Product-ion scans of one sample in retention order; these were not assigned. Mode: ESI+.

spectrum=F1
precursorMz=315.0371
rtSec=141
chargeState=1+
peak|Product m/z|Relative [%]
1|219.027|5.3
2|255.199|10.6
3|269.178|7.0
4|273.275|4.2
5|282.994|100.0
6|287.213|16.2
7|297.145|40.3
8|298.179|16.1
9|300.138|5.7

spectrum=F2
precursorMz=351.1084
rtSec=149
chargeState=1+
peak|Product m/z|Relative [%]
1|123.064|7.5
2|171.099|8.3
3|191.137|7.3
4|193.076|6.7
5|211.102|7.5
6|247.311|6.8
7|289.211|10.6
8|291.158|14.5
9|293.075|9.4
10|305.338|16.2
11|309.197|6.7
12|315.376|11.4
13|332.376|6.7
14|333.180|100.0

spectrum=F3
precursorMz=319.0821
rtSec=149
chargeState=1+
peak|Product m/z|Relative [%]
1|89.056|11.7
2|99.094|14.1
3|115.151|10.6
4|133.079|14.9
5|151.071|16.4
6|157.063|28.1
7|177.096|11.4
8|221.281|65.8
9|265.278|9.7
10|273.207|12.8
11|277.200|14.6
12|283.122|21.1
13|301.079|100.0
14|302.056|54.4

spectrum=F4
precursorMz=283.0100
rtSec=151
peak|Product m/z|Relative [%]
1|133.072|100.0
2|177.178|100.0
3|195.154|18.9
4|221.129|12.2
5|239.220|15.4
6|265.179|23.5

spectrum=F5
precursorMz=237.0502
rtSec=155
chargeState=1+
peak|Product m/z|Relative [%]
1|104.113|7.8
2|119.057|18.5
3|123.083|20.4
4|133.113|4.0
5|141.061|6.7
6|163.115|6.7
7|177.211|18.2
8|179.166|19.8
9|191.210|16.8
10|195.237|5.7
11|201.254|6.1
12|205.064|67.3
13|219.136|100.0

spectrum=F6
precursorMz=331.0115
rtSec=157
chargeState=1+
peak|Product m/z|Relative [%]
1|95.044|0.9
2|104.992|6.5
3|151.052|1.0
4|156.838|0.9
5|168.010|1.1
6|173.018|1.1
7|186.059|1.1
8|235.110|1.3
9|248.964|1.4
10|249.028|0.9
11|249.062|1.1
12|249.109|2.3
13|298.986|3.1
14|331.012|100.0

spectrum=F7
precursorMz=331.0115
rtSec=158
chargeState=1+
peak|Product m/z|Relative [%]
1|248.061|6.2
2|249.045|33.9
3|253.158|14.3
4|263.086|18.1
5|271.132|9.5
6|273.213|4.8
7|298.994|100.0
8|313.247|24.3

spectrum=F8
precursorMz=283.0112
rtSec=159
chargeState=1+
peak|Product m/z|Relative [%]
1|89.085|56.9
2|123.063|14.0
3|133.024|92.8
4|177.078|100.0
5|195.123|40.3
6|200.979|7.3
7|209.100|43.4
8|221.205|17.9
9|223.109|11.1
10|225.151|15.4
11|237.272|5.7
12|239.107|18.7
13|264.084|6.1
14|265.223|51.0

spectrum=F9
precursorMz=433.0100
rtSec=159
peak|Product m/z|Relative [%]
1|104.992|48.8
2|133.086|9.1
3|186.996|100.0
4|268.999|16.3

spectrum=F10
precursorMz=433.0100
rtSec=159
peak|Product m/z|Relative [%]
1|269.019|100.0
2|351.004|13.0
3|415.263|31.2
4|416.264|12.5

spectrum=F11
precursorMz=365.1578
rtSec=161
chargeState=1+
peak|Product m/z|Relative [%]
1|123.090|12.4
2|193.161|29.5
3|235.139|20.4
4|251.205|49.6
5|265.115|34.9
6|277.183|42.2
7|282.958|35.7
8|291.163|12.5
9|303.231|11.4
10|305.225|97.7
11|307.156|39.0
12|321.208|15.4
13|333.236|13.1
14|347.203|100.0

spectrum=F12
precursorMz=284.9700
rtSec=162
peak|Product m/z|Relative [%]
1|104.992|20.9
2|120.966|100.0
3|123.042|8.0
4|164.930|12.1
5|181.085|4.1
6|186.912|6.0
7|197.079|6.9
8|202.886|55.7
9|202.970|20.5
10|203.029|5.3
11|211.095|4.2
12|225.036|4.6
13|226.027|9.2

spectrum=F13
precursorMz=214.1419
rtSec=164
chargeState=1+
peak|Product m/z|Relative [%]
1|130.975|7.5
2|142.121|7.7
3|144.147|9.9
4|150.153|21.6
5|155.167|7.1
6|167.982|5.8
7|171.153|44.2
8|182.180|23.3
9|183.024|12.7
10|185.130|4.4
11|186.163|7.5
12|195.211|27.3
13|196.224|100.0
14|197.206|33.0

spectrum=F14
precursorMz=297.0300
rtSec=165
peak|Product m/z|Relative [%]
1|179.040|9.4
2|193.081|6.4
3|195.066|6.3
4|209.077|66.9
5|215.051|45.2
6|223.169|8.2
7|224.973|5.9
8|233.226|6.1
9|237.152|10.6
10|239.108|13.9
11|251.103|16.6
12|261.167|6.2
13|279.113|100.0
14|280.172|28.4

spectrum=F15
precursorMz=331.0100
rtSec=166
peak|Product m/z|Relative [%]
1|98.984|0.8
2|104.993|3.7
3|147.004|0.8
4|151.053|0.8
5|186.059|0.8
6|203.107|5.3
7|235.110|1.3
8|248.966|1.3
9|253.122|2.0
10|262.982|2.5
11|271.092|1.3
12|281.069|0.8
13|298.987|1.6
14|331.012|100.0

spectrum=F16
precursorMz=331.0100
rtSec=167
peak|Product m/z|Relative [%]
1|203.100|52.0
2|227.042|15.4
3|243.099|15.7
4|249.014|45.7
5|253.080|30.2
6|263.038|37.4
7|264.097|13.9
8|271.079|39.9
9|273.167|12.4
10|285.089|18.7
11|298.987|100.0
12|312.368|14.1
13|313.168|81.4
14|314.275|16.3

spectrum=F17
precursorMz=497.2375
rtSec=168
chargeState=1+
peak|Product m/z|Relative [%]
1|253.095|50.4
2|267.010|34.2
3|309.145|28.9
4|323.273|25.3
5|325.155|28.4
6|339.158|34.7
7|367.191|100.0
8|383.187|41.0
9|409.208|59.2
10|415.075|69.0
11|423.250|35.9
12|437.260|70.5
13|439.229|33.0
14|479.345|40.8

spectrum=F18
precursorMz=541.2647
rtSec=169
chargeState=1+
peak|Product m/z|Relative [%]
1|295.110|26.6
2|297.202|46.5
3|325.166|26.3
4|339.183|28.3
5|341.114|27.5
6|353.138|37.2
7|355.225|26.1
8|409.228|29.7
9|411.128|100.0
10|453.223|65.8
11|459.094|58.3
12|467.173|40.9
13|481.178|50.5
14|523.156|38.7

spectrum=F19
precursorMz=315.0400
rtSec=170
peak|Product m/z|Relative [%]
1|123.038|11.1
2|181.157|13.5
3|183.100|12.3
4|227.024|34.3
5|233.088|35.9
6|255.189|34.7
7|269.073|30.9
8|271.034|9.2
9|279.092|12.1
10|282.938|92.8
11|287.184|16.7
12|296.025|10.9
13|297.112|100.0
14|298.134|25.5

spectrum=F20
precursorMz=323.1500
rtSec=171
peak|Product m/z|Relative [%]
1|123.059|22.2
2|137.043|16.6
3|191.103|12.6
4|193.076|36.4
5|209.111|85.1
6|223.082|45.2
7|235.146|45.1
8|249.134|16.2
9|263.094|88.9
10|265.146|28.2
11|277.204|19.4
12|287.141|14.7
13|291.147|15.5
14|305.218|100.0

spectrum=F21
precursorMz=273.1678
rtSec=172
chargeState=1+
peak|Product m/z|Relative [%]
1|147.109|7.8
2|161.198|36.3
3|179.097|10.2
4|191.154|26.7
5|201.203|9.8
6|213.075|24.1
7|215.146|21.8
8|227.232|38.9
9|229.078|9.3
10|231.134|11.9
11|241.168|15.1
12|245.144|12.5
13|255.121|100.0
14|256.197|53.5

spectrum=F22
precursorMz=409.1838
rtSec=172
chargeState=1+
peak|Product m/z|Relative [%]
1|209.097|17.7
2|223.102|31.0
3|237.183|22.2
4|251.108|19.8
5|279.099|20.2
6|295.092|39.2
7|307.180|18.1
8|309.142|29.7
9|321.226|30.0
10|327.080|17.8
11|349.153|68.2
12|351.238|31.8
13|390.481|17.5
14|391.261|100.0

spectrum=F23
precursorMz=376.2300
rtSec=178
peak|Product m/z|Relative [%]
1|99.115|38.4
2|101.112|6.0
3|109.146|6.3
4|113.140|11.9
5|115.122|6.4
6|157.073|48.1
7|169.103|8.5
8|246.250|7.4
9|299.280|8.5
10|301.266|6.1
11|313.280|9.3
12|341.150|49.2
13|358.321|16.0
14|359.177|100.0

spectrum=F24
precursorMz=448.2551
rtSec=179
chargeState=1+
peak|Product m/z|Relative [%]
1|97.123|13.3
2|99.086|12.6
3|109.088|10.3
4|113.121|13.9
5|115.112|11.5
6|123.027|16.8
7|141.091|13.3
8|157.110|13.1
9|169.152|18.9
10|318.206|24.1
11|371.244|11.8
12|413.236|39.4
13|430.339|26.0
14|431.238|100.0

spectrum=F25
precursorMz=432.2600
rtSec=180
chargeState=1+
peak|Product m/z|Relative [%]
1|303.202|7.4
2|321.089|9.4
3|329.150|7.5
4|345.295|12.0
5|356.285|6.3
6|373.201|10.9
7|375.337|11.7
8|377.218|10.3
9|387.246|10.9
10|397.370|8.8
11|398.315|12.3
12|414.372|10.9
13|415.269|69.9
14|416.250|100.0

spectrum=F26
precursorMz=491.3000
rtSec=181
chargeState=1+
peak|Product m/z|Relative [%]
1|301.084|11.6
2|305.149|12.5
3|359.259|13.3
4|361.323|17.4
5|377.306|15.5
6|403.156|39.4
7|431.330|22.8
8|433.249|13.1
9|447.247|11.1
10|455.358|10.0
11|456.318|23.2
12|472.341|18.0
13|473.309|100.0
14|474.288|75.3

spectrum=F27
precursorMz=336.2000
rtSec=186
peak|Product m/z|Relative [%]
1|95.085|45.2
2|97.065|84.5
3|99.044|40.9
4|101.060|47.0
5|115.075|52.8
6|118.152|27.4
7|123.081|66.3
8|131.070|100.0
9|168.103|48.7
10|204.139|43.9
11|271.030|28.2
12|277.140|72.6
13|318.211|44.6
14|318.235|32.3

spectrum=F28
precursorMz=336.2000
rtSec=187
peak|Product m/z|Relative [%]
1|97.109|18.9
2|99.130|12.8
3|101.024|16.8
4|113.087|9.1
5|115.131|20.1
6|123.087|17.3
7|131.063|19.0
8|168.171|8.5
9|276.150|11.2
10|277.134|89.3
11|290.257|10.5
12|301.155|14.7
13|318.199|100.0
14|319.214|68.6

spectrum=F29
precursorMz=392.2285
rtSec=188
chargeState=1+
peak|Product m/z|Relative [%]
1|97.034|15.6
2|98.995|31.0
3|113.087|23.4
4|115.081|14.7
5|123.134|12.9
6|124.975|11.1
7|157.042|26.2
8|204.069|11.8
9|336.962|25.9
10|341.195|10.6
11|357.100|31.9
12|373.265|13.4
13|374.243|44.5
14|375.168|100.0

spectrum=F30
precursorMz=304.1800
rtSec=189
peak|Product m/z|Relative [%]
1|113.131|5.6
2|137.160|4.0
3|169.135|9.5
4|227.168|4.1
5|241.025|4.0
6|244.109|4.3
7|259.184|4.1
8|269.167|16.8
9|286.196|20.2
10|287.135|100.0

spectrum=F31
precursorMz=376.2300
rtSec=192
peak|Product m/z|Relative [%]
1|97.087|14.2
2|99.053|27.1
3|109.126|5.6
4|111.086|8.5
5|113.065|12.9
6|115.115|5.9
7|123.074|7.1
8|157.032|40.2
9|169.102|10.1
10|299.174|6.7
11|313.252|5.9
12|331.231|6.7
13|341.071|44.0
14|359.200|100.0

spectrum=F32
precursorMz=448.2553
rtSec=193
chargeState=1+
peak|Product m/z|Relative [%]
1|99.075|13.3
2|109.123|11.0
3|113.099|12.7
4|115.038|16.6
5|123.142|12.9
6|157.038|15.6
7|169.050|25.0
8|204.122|12.4
9|318.195|36.8
10|371.202|13.0
11|403.103|12.6
12|413.151|37.6
13|430.312|19.8
14|431.282|100.0

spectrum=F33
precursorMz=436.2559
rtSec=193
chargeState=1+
peak|Product m/z|Relative [%]
1|97.105|33.4
2|99.047|44.1
3|101.029|16.6
4|113.083|34.9
5|115.130|22.1
6|123.021|34.8
7|139.162|16.7
8|157.063|46.3
9|376.299|16.1
10|391.331|16.4
11|401.192|51.4
12|417.272|39.7
13|418.289|100.0
14|419.207|97.8

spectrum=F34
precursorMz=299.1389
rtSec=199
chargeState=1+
peak|Product m/z|Relative [%]
1|123.103|10.6
2|169.111|4.6
3|193.166|5.4
4|199.110|34.8
5|211.099|12.4
6|235.248|4.2
7|239.122|16.6
8|241.221|8.0
9|253.170|30.6
10|257.198|9.2
11|258.244|4.1
12|263.138|16.6
13|271.170|7.9
14|281.162|100.0

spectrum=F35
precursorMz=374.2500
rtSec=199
peak|Product m/z|Relative [%]
1|113.032|7.2
2|146.106|17.8
3|157.118|4.7
4|169.217|8.7
5|213.095|4.8
6|297.190|10.2
7|311.089|6.2
8|329.351|11.9
9|339.185|21.2
10|357.245|100.0

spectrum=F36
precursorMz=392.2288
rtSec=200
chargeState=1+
peak|Product m/z|Relative [%]
1|97.061|23.3
2|99.029|25.1
3|111.060|18.0
4|113.054|33.3
5|115.041|12.5
6|123.115|11.8
7|149.057|15.3
8|157.162|27.0
9|280.203|9.0
10|329.256|19.7
11|347.292|10.4
12|357.246|36.5
13|374.242|51.1
14|375.150|100.0

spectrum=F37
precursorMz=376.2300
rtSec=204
peak|Product m/z|Relative [%]
1|97.075|11.0
2|99.024|32.6
3|111.050|8.1
4|113.042|15.1
5|115.068|6.6
6|123.056|6.9
7|141.073|8.5
8|157.028|49.2
9|169.166|9.9
10|209.136|11.9
11|299.245|11.5
12|341.146|49.8
13|358.371|23.4
14|359.174|100.0

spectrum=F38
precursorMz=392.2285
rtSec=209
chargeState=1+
peak|Product m/z|Relative [%]
1|97.065|16.9
2|99.056|31.1
3|111.098|13.4
4|113.052|32.3
5|115.130|13.5
6|123.162|14.6
7|149.143|12.4
8|157.099|27.3
9|171.171|12.2
10|329.292|14.5
11|357.296|39.1
12|373.388|16.8
13|374.357|54.4
14|375.215|100.0

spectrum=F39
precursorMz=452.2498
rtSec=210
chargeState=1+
peak|Product m/z|Relative [%]
1|165.031|15.8
2|231.078|5.3
3|314.124|6.0
4|331.131|25.3
5|332.135|95.0
6|339.039|5.9
7|340.043|9.1
8|370.186|8.8
9|377.091|10.2
10|378.096|44.7
11|388.197|73.5
12|395.103|24.4
13|396.106|100.0
14|434.158|62.5

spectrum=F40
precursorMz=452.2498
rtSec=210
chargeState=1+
peak|Product m/z|Relative [%]
1|97.065|7.7
2|99.029|12.9
3|113.050|11.9
4|115.081|5.2
5|123.150|7.8
6|157.063|5.3
7|387.204|29.0
8|388.184|62.7
9|392.262|5.9
10|395.122|72.0
11|396.111|100.0
12|433.202|40.8
13|434.212|79.5
14|435.183|14.1

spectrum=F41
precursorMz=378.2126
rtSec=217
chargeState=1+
peak|Product m/z|Relative [%]
1|97.113|52.3
2|99.039|88.5
3|101.085|38.3
4|111.072|46.4
5|113.085|44.5
6|115.088|68.3
7|123.080|32.3
8|141.076|35.0
9|157.027|81.8
10|248.175|63.1
11|318.078|19.8
12|343.281|26.4
13|360.291|94.2
14|361.174|100.0

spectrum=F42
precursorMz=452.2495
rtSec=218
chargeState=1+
peak|Product m/z|Relative [%]
1|97.065|11.9
2|99.044|12.0
3|165.032|14.4
4|166.035|5.8
5|331.131|24.0
6|332.135|94.2
7|339.037|7.2
8|370.190|8.0
9|377.095|8.0
10|378.096|38.8
11|388.197|61.3
12|395.105|26.7
13|396.106|100.0
14|434.158|61.8

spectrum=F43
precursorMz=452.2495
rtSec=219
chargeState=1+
peak|Product m/z|Relative [%]
1|97.059|7.8
2|99.051|12.2
3|111.060|5.8
4|113.041|16.1
5|123.141|9.2
6|137.159|5.8
7|387.206|12.7
8|388.227|67.4
9|395.120|44.7
10|396.114|100.0
11|417.198|9.1
12|433.147|24.5
13|434.178|86.6
14|435.203|20.7

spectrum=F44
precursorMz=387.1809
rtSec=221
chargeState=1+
peak|Product m/z|Relative [%]
1|105.080|100.0
2|119.105|5.9
3|127.024|15.3
4|145.032|4.1
5|233.067|5.3
6|245.167|4.6
7|263.078|15.9
8|265.185|7.0
9|281.093|43.4
10|331.154|6.5
11|341.284|4.4
12|369.249|16.8
13|370.211|5.0

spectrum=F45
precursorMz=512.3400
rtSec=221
peak|Product m/z|Relative [%]
1|104.107|42.9
2|184.074|100.0
3|494.326|15.4
4|512.335|72.5

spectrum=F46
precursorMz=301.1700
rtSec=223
peak|Product m/z|Relative [%]
1|95.085|16.3
2|240.233|100.0
3|241.029|18.2
4|255.113|17.9
5|255.177|20.6
6|283.172|31.4
7|283.207|32.2

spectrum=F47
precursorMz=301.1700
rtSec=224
peak|Product m/z|Relative [%]
1|201.182|9.4
2|203.098|8.4
3|213.109|18.2
4|227.198|11.7
5|240.296|23.2
6|241.197|33.1
7|243.218|11.2
8|245.223|7.2
9|255.181|32.8
10|259.150|17.5
11|265.258|11.0
12|273.239|9.2
13|283.184|100.0
14|284.269|35.3

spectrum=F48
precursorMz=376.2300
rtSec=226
peak|Product m/z|Relative [%]
1|97.087|10.6
2|99.064|34.6
3|111.045|5.3
4|113.121|9.5
5|115.152|10.1
6|123.121|6.7
7|157.106|54.2
8|169.105|7.5
9|299.205|8.6
10|313.119|6.9
11|331.218|5.1
12|341.155|39.1
13|358.393|18.2
14|359.191|100.0

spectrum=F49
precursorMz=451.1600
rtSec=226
peak|Product m/z|Relative [%]
1|165.031|9.8
2|231.078|4.3
3|331.131|64.1
4|339.040|10.1
5|369.183|6.5
6|377.092|28.0
7|387.194|56.7
8|395.103|100.0
9|433.155|49.6
10|451.163|66.3

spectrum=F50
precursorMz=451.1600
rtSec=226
peak|Product m/z|Relative [%]
1|331.185|4.3
2|387.168|53.7
3|395.072|100.0
4|432.475|4.1
5|433.183|50.4

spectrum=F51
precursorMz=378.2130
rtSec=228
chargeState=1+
peak|Product m/z|Relative [%]
1|97.056|48.6
2|99.125|61.3
3|101.101|26.1
4|111.133|25.3
5|113.124|39.2
6|115.065|54.0
7|141.052|33.2
8|142.133|18.7
9|157.070|46.2
10|248.231|40.9
11|318.126|22.1
12|343.240|24.8
13|360.270|52.6
14|361.266|100.0

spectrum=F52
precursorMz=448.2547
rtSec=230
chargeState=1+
peak|Product m/z|Relative [%]
1|97.054|12.9
2|109.074|12.3
3|115.152|17.8
4|123.101|15.4
5|157.003|14.5
6|169.073|22.4
7|318.098|37.3
8|371.210|14.0
9|385.202|14.2
10|403.306|16.1
11|413.089|41.5
12|429.462|15.4
13|430.403|44.7
14|431.230|100.0

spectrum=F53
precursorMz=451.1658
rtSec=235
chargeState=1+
peak|Product m/z|Relative [%]
1|331.160|5.1
2|387.228|54.4
3|391.266|4.6
4|395.144|100.0
5|433.160|57.6

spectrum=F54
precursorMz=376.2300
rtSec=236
peak|Product m/z|Relative [%]
1|97.049|11.8
2|99.039|32.2
3|111.070|6.5
4|113.057|10.6
5|141.035|5.8
6|157.070|54.3
7|299.192|9.1
8|313.212|6.9
9|320.141|6.7
10|321.018|8.4
11|341.156|41.9
12|357.281|6.5
13|358.295|23.6
14|359.186|100.0

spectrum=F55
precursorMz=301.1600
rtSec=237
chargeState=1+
peak|Product m/z|Relative [%]
1|205.209|8.9
2|213.104|10.6
3|227.085|8.3
4|240.275|24.8
5|241.148|24.1
6|243.181|8.9
7|245.245|6.5
8|255.176|24.7
9|257.171|10.4
10|258.995|10.4
11|265.151|10.5
12|273.211|10.5
13|283.158|100.0
14|284.193|63.7

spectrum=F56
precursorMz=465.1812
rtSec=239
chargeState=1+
peak|Product m/z|Relative [%]
1|331.173|4.0
2|387.205|61.3
3|409.151|49.0
4|433.171|100.0
5|447.329|4.2

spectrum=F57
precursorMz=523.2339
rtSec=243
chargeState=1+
peak|Product m/z|Relative [%]
1|95.085|45.5
2|97.065|77.4
3|99.044|63.1
4|109.101|51.6
5|113.060|55.4
6|123.042|83.3
7|123.081|64.9
8|133.087|100.0
9|195.100|59.9
10|363.178|50.1
11|363.999|47.5
12|433.155|89.4
13|435.240|55.2
14|465.180|75.5

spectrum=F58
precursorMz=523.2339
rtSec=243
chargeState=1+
peak|Product m/z|Relative [%]
1|264.979|7.0
2|337.095|7.8
3|393.073|18.0
4|409.240|7.4
5|435.250|8.7
6|447.395|7.3
7|463.214|22.1
8|465.151|100.0
9|487.348|6.5
10|504.408|13.2
11|505.324|49.0
12|506.250|14.6
13|514.126|23.0
14|514.934|29.9

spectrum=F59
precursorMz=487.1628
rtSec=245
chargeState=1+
peak|Product m/z|Relative [%]
1|244.242|100.0
2|431.208|14.4

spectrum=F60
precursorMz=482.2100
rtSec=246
peak|Product m/z|Relative [%]
1|295.254|5.4
2|297.158|5.4
3|351.220|6.3
4|367.303|5.0
5|381.263|4.7
6|393.277|5.1
7|419.473|8.8
8|421.266|7.3
9|422.276|5.0
10|424.205|4.5
11|447.286|6.1
12|463.295|19.1
13|464.389|38.2
14|465.243|100.0

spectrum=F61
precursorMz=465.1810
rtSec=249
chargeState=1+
peak|Product m/z|Relative [%]
1|331.163|4.6
2|387.185|62.6
3|409.111|52.6
4|433.162|100.0

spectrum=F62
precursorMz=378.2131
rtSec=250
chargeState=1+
peak|Product m/z|Relative [%]
1|97.038|58.3
2|99.033|93.2
3|101.067|40.7
4|111.032|54.6
5|113.030|50.5
6|115.064|100.0
7|123.085|67.0
8|140.984|54.2
9|157.029|33.3
10|248.141|53.9
11|322.004|43.5
12|343.236|21.9
13|360.351|64.1
14|361.170|53.5

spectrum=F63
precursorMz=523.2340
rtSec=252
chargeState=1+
peak|Product m/z|Relative [%]
1|309.246|5.4
2|349.102|4.1
3|351.281|5.7
4|393.208|4.7
5|409.121|6.4
6|463.370|4.4
7|464.156|5.5
8|465.165|100.0
9|487.312|4.5
10|505.289|25.3

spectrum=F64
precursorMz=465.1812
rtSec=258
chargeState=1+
peak|Product m/z|Relative [%]
1|387.201|62.3
2|409.151|43.9
3|433.179|100.0

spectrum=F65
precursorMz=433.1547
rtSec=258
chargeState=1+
peak|Product m/z|Relative [%]
1|321.036|17.2
2|377.097|100.0

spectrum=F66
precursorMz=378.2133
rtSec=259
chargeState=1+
peak|Product m/z|Relative [%]
1|97.089|26.3
2|99.031|43.8
3|101.125|22.3
4|113.044|18.6
5|115.135|21.3
6|123.107|18.9
7|141.080|21.7
8|157.127|26.4
9|248.161|15.7
10|321.199|44.8
11|322.063|100.0
12|348.122|15.9
13|360.246|37.4
14|361.233|64.2

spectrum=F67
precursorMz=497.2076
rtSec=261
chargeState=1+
peak|Product m/z|Relative [%]
1|197.053|13.8
2|401.228|42.3
3|419.207|100.0
4|440.155|10.8
5|441.151|8.3
6|447.193|21.5
7|465.179|54.9
8|479.204|28.2

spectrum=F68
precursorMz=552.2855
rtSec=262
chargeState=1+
peak|Product m/z|Relative [%]
1|465.133|100.0
2|465.768|8.9
3|466.421|7.8
4|480.903|13.7
5|493.290|4.0
6|533.493|6.4
7|534.412|15.1
8|535.284|7.6
9|543.951|7.8

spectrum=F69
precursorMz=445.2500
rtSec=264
peak|Product m/z|Relative [%]
1|123.085|11.7
2|329.292|10.5
3|357.257|10.8
4|385.186|19.0
5|387.241|15.7
6|389.250|11.7
7|399.284|15.5
8|409.442|27.7
9|410.231|23.9
10|426.375|11.8
11|427.304|100.0
12|428.266|74.8
13|429.190|49.2
14|436.870|17.4

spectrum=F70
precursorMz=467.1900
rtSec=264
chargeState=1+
peak|Product m/z|Relative [%]
1|331.131|18.3
2|332.135|38.0
3|333.137|83.5
4|371.189|13.8
5|378.096|14.7
6|379.098|40.7
7|387.195|6.9
8|388.198|7.6
9|389.200|58.3
10|411.124|15.3
11|434.159|15.6
12|435.162|100.0
13|449.177|8.5
14|467.187|39.9

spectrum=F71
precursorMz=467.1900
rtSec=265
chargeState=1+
peak|Product m/z|Relative [%]
1|387.274|7.7
2|388.238|63.1
3|389.213|28.3
4|409.217|7.0
5|410.164|24.2
6|411.158|12.1
7|433.256|8.4
8|434.234|100.0
9|435.181|49.6

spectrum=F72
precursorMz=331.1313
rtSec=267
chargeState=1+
peak|Product m/z|Relative [%]
1|83.093|10.1
2|175.007|69.7
3|181.027|7.4
4|227.072|8.9
5|231.074|42.3
6|275.075|100.0
7|313.202|7.4

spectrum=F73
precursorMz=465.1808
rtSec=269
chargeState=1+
peak|Product m/z|Relative [%]
1|387.188|60.6
2|409.107|23.7
3|433.164|100.0

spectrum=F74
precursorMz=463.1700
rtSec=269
peak|Product m/z|Relative [%]
1|275.009|13.5
2|351.040|20.7
3|407.103|100.0
4|463.165|26.8

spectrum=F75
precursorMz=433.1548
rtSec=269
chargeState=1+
peak|Product m/z|Relative [%]
1|321.038|26.5
2|347.064|6.1
3|377.071|100.0
4|387.212|5.1

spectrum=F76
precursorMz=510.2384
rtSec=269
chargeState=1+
peak|Product m/z|Relative [%]
1|331.131|40.0
2|369.184|8.2
3|377.092|18.6
4|387.194|71.2
5|409.119|19.2
6|433.155|100.0
7|465.182|76.9

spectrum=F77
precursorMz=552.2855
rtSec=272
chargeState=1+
peak|Product m/z|Relative [%]
1|464.430|6.9
2|465.271|100.0
3|466.133|4.8
4|492.380|4.7
5|517.336|6.1
6|534.420|10.0
7|535.309|5.5
8|544.008|17.7

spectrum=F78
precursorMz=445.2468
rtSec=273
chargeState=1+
peak|Product m/z|Relative [%]
1|255.124|8.7
2|267.291|8.8
3|271.208|8.9
4|311.250|9.6
5|385.231|13.9
6|387.140|10.8
7|389.176|8.0
8|399.302|11.7
9|409.214|11.5
10|410.282|14.7
11|427.176|100.0
12|428.178|44.3
13|429.157|67.4
14|436.776|16.1

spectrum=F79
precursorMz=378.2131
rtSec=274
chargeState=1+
peak|Product m/z|Relative [%]
1|99.128|49.8
2|101.137|34.6
3|111.038|27.4
4|113.069|36.2
5|115.079|34.4
6|123.098|27.2
7|141.056|22.2
8|157.146|49.2
9|248.147|27.8
10|321.227|23.4
11|322.158|57.6
12|343.083|32.9
13|360.301|52.8
14|361.173|100.0

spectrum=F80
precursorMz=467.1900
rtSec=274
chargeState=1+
peak|Product m/z|Relative [%]
1|207.127|6.2
2|331.132|14.5
3|332.136|36.6
4|333.137|73.2
5|371.186|13.5
6|377.089|5.7
7|378.099|9.8
8|379.098|36.2
9|387.194|11.1
10|389.200|45.3
11|411.126|14.6
12|433.153|8.2
13|435.161|92.0
14|467.187|100.0

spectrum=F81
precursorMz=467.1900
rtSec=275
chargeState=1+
peak|Product m/z|Relative [%]
1|387.286|13.0
2|388.224|66.9
3|389.193|46.0
4|409.123|7.9
5|410.111|25.6
6|411.111|19.5
7|433.339|15.2
8|434.188|100.0
9|435.136|76.9

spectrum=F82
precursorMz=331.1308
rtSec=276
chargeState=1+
peak|Product m/z|Relative [%]
1|83.108|10.0
2|175.033|72.1
3|181.042|5.7
4|227.096|9.2
5|231.058|43.8
6|275.073|100.0
7|313.257|7.0

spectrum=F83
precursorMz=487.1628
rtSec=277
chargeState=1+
peak|Product m/z|Relative [%]
1|375.177|15.1
2|431.233|100.0
3|469.363|8.4
4|477.872|5.6
5|478.585|6.8

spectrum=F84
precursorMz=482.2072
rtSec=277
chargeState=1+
peak|Product m/z|Relative [%]
1|297.137|11.4
2|419.754|10.4
3|463.336|7.1
4|464.332|12.9
5|465.273|100.0

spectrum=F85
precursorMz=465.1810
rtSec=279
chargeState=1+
peak|Product m/z|Relative [%]
1|387.227|65.6
2|409.143|44.3
3|433.140|100.0

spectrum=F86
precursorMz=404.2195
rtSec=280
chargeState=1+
peak|Product m/z|Relative [%]
1|115.123|4.5
2|123.144|5.3
3|157.101|5.6
4|311.815|6.8
5|327.214|6.4
6|330.183|8.7
7|341.236|10.9
8|369.262|14.8
9|385.343|9.3
10|386.427|21.4
11|387.228|100.0

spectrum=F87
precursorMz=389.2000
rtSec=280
peak|Product m/z|Relative [%]
1|332.135|30.9
2|333.137|100.0
3|389.199|46.2

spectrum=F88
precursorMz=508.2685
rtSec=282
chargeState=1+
peak|Product m/z|Relative [%]
1|122.069|100.0
2|157.013|5.2
3|447.336|5.5
4|448.332|5.3
5|489.359|10.5
6|490.318|11.6
7|491.219|11.5
8|498.964|9.7
9|499.912|6.8

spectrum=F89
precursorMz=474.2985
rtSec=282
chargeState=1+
peak|Product m/z|Relative [%]
1|123.159|6.4
2|255.170|5.3
3|327.178|4.0
4|387.212|30.7
5|397.271|6.8
6|411.278|6.4
7|416.361|4.2
8|423.285|4.8
9|429.316|4.8
10|439.255|31.3
11|455.317|11.4
12|456.452|23.1
13|457.246|100.0

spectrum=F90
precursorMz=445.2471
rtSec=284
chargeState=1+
peak|Product m/z|Relative [%]
1|261.319|15.9
2|269.184|14.1
3|273.140|13.8
4|313.287|14.8
5|362.873|11.2
6|389.309|21.0
7|399.401|21.6
8|409.340|12.9
9|410.347|24.7
10|426.687|28.6
11|427.408|100.0
12|428.408|46.6
13|429.307|44.7
14|436.797|39.6

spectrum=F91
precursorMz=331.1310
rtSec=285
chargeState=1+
peak|Product m/z|Relative [%]
1|83.064|10.7
2|175.010|63.3
3|181.128|7.4
4|227.176|10.3
5|231.071|32.2
6|275.102|100.0
7|313.225|7.2

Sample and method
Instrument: LTQ Velos ETD
Preparation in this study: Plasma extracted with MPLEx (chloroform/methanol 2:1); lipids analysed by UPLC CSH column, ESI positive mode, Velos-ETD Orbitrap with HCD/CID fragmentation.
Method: LC-MS/MS lipidomics, positive mode
Run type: pooled QC
Project: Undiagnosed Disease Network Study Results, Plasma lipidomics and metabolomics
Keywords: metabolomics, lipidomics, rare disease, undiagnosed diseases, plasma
